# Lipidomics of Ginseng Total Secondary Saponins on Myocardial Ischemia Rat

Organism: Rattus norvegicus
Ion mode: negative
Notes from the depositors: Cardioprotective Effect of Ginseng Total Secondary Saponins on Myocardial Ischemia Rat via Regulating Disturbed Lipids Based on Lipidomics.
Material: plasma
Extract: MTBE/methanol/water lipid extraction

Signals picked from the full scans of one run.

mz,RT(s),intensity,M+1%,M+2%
740.493,196,5.0e3,-,-
853.577,202,3.6e3,-,-
949.673,208,1.2e4,44,-
740.493,228,2.2e3,-,-
508.292,251,5.4e3,-,-
826.558,263,1.7e3,-,-
949.674,271,2.6e3,-,-
586.196,288,5.4e3,-,-
453.286,296,9.2e3,-,-
853.578,296,8.4e3,-,-
514.196,297,1.3e4,-,-
446.208,297,9.5e3,-,-
592.212,297,8.5e3,-,-
826.559,297,8.1e3,-,-
448.206,297,4.5e3,-,-
540.199,298,4.7e3,-,-
451.271,308,2.9e3,-,-
556.326,312,5.0e3,-,-
713.475,319,5.5e3,-,-
537.239,320,5.5e3,-,-
950.676,333,1.6e3,-,-
713.474,340,2.3e3,-,-
437.291,345,5.1e3,-,-
517.318,349,3.4e3,-,-
604.326,363,2.7e3,-,-
537.380,374,2.2e3,-,-
660.168,380,8.4e3,-,-
661.172,383,3.5e3,-,-
596.321,387,4.0e3,-,-
539.396,389,5.9e3,-,-
950.676,390,2.2e3,-,-
853.579,390,1.5e3,-,-
838.593,401,2.2e3,-,-
512.300,403,5.7e3,-,-
949.673,412,3.6e3,-,-
501.323,413,7.3e3,35,-
586.316,414,5.8e3,-,-
512.291,414,1.6e3,-,-
580.287,416,6.6e3,-,-
654.303,423,4.0e3,-,-
630.303,428,3.5e3,-,-
554.311,432,5.4e3,-,-
556.326,434,8.3e3,-,-
595.290,434,5.7e3,-,-
526.316,435,1.2e4,39,-
687.277,435,2.8e3,-,-
555.306,436,6.5e3,-,-
668.274,436,3.9e3,-,-
528.287,436,3.7e3,-,-
804.487,437,7.9e3,35,-
623.346,439,5.9e3,-,-
544.269,440,3.1e3,-,-
989.676,441,2.5e3,-,-
540.331,443,4.8e3,-,-
830.502,444,8.7e3,39,-
556.299,444,4.2e3,-,-
680.318,445,1.1e4,-,-
700.306,445,7.4e3,57,-
744.394,445,3.1e3,-,-
554.302,446,1.3e4,-,-
694.289,446,1.1e4,31,-
649.309,446,5.2e3,-,-
648.293,446,2.6e3,-,-
742.500,446,2.3e3,-,-
565.325,447,1.2e4,-,-
622.290,447,5.5e3,27,-
1107.624,447,3.6e3,-,-
578.302,448,1.3e4,-,-
523.401,448,6.1e3,-,-
1045.650,448,5.9e3,-,-
673.309,448,5.1e3,-,-
646.290,448,4.7e3,-,-
854.501,448,4.2e3,-,-
580.300,448,3.6e3,31,-
638.332,448,3.6e3,-,-
672.292,448,3.4e3,-,-
658.325,448,3.4e3,-,-
591.389,448,1.1e3,-,-
718.289,449,1.0e4,33,-
496.269,449,8.4e3,-,-
724.306,449,7.6e3,-,-
1069.650,449,6.1e3,-,-
768.395,449,3.6e3,-,-
586.315,449,3.3e3,-,-
521.386,450,4.4e3,-,-
662.331,450,4.1e3,-,-
600.390,450,2.0e3,-,-
476.279,451,4.7e3,-,-
627.409,451,4.3e3,-,-
853.578,452,1.3e4,55,-
500.279,452,7.0e3,-,-
602.302,453,1.3e4,-,-
742.289,453,7.8e3,-,-
604.300,453,4.0e3,-,-
700.306,455,6.9e3,-,-
622.289,455,4.5e3,-,-
552.309,455,3.3e3,-,-
716.475,455,2.9e3,-,-
552.331,456,9.0e3,-,-
744.395,456,6.1e3,-,-
649.309,456,5.9e3,-,-
648.293,456,4.0e3,-,-
616.293,456,3.6e3,-,-
564.660,456,2.9e3,-,-
1100.656,457,6.2e3,-,-
608.357,457,5.8e3,-,-
678.312,457,5.7e3,-,-
564.014,457,2.8e3,101,-
1175.655,458,1.2e4,-,-
565.351,458,8.3e3,-,-
1097.636,458,8.0e3,-,-
565.375,458,4.9e3,-,-
565.833,458,4.3e3,-,-
564.634,458,4.2e3,-,-
564.094,458,2.9e3,-,-
565.216,458,2.9e3,-,-
564.074,458,2.4e3,104,-
634.336,458,1.3e4,-,-
528.310,458,7.6e3,-,-
565.367,458,5.3e3,-,-
588.070,458,3.8e3,132,-
564.063,458,3.6e3,94,-
564.104,458,3.6e3,128,-
632.358,458,3.3e3,-,-
588.079,458,3.0e3,167,-
588.096,458,2.7e3,157,-
564.054,458,2.7e3,-,-
588.556,458,2.3e3,-,-
565.247,458,2.3e3,-,-
565.123,458,2.2e3,116,-
588.578,458,2.0e3,-,-
1199.653,459,6.5e3,-,-
725.509,459,3.1e3,-,-
588.043,459,2.4e3,-,-
588.588,459,2.4e3,-,-
588.028,459,2.1e3,-,-
1131.622,460,5.0e3,77,-
588.155,460,3.4e3,72,-
565.184,460,2.4e3,-,-
1039.603,461,1.3e4,58,-
614.346,461,1.2e4,-,-
524.279,461,7.3e3,-,-
724.306,461,6.7e3,-,-
672.292,461,3.7e3,-,-
589.393,461,2.5e3,-,-
949.673,461,2.4e3,-,-
1015.602,462,9.6e3,49,-
1043.612,462,9.0e3,-,-
791.491,462,6.0e3,-,-
551.261,463,1.1e4,-,-
673.309,463,3.4e3,-,-
995.612,464,1.0e4,69,-
620.318,465,8.8e3,-,-
1095.666,465,4.6e3,-,-
976.569,465,4.5e3,-,-
952.569,466,1.0e4,48,-
928.570,466,7.3e3,-,-
1071.663,466,3.3e3,-,-
540.104,466,1.9e3,-,-
586.336,468,1.1e4,24,-
457.237,468,1.0e4,-,-
579.342,468,4.3e3,-,-
541.346,468,2.3e3,-,-
1017.617,469,9.9e3,-,-
1052.654,469,9.7e3,70,-
625.308,469,8.1e3,-,-
720.394,469,8.0e3,-,-
624.292,469,7.7e3,-,-
1025.635,469,7.6e3,-,-
584.357,469,7.6e3,-,-
598.290,469,5.3e3,-,-
517.832,469,4.5e3,-,-
540.071,469,1.9e3,-,-
676.305,469,1.4e4,35,-
592.293,469,3.8e3,-,-
844.517,470,4.4e3,-,-
1003.689,473,1.2e4,67,-
663.336,474,1.4e4,-,-
483.777,474,1.0e4,-,-
619.247,474,9.8e3,-,-
1052.622,474,9.1e3,-,-
546.268,474,6.7e3,-,-
581.240,474,5.3e3,-,-
1026.606,475,1.4e4,57,-
568.250,475,1.1e4,-,-
968.527,475,3.2e3,-,-
483.785,475,2.5e3,-,-
541.232,476,6.3e3,-,-
532.299,478,6.3e3,-,-
592.293,478,5.7e3,-,-
720.394,478,1.0e4,-,-
540.434,478,6.8e3,-,-
792.495,478,3.3e3,-,-
540.409,479,8.4e3,-,-
540.427,479,8.0e3,-,-
1026.637,479,7.8e3,-,-
509.278,479,7.0e3,-,-
540.246,479,7.0e3,-,-
540.240,479,6.9e3,54,-
540.226,479,6.7e3,-,-
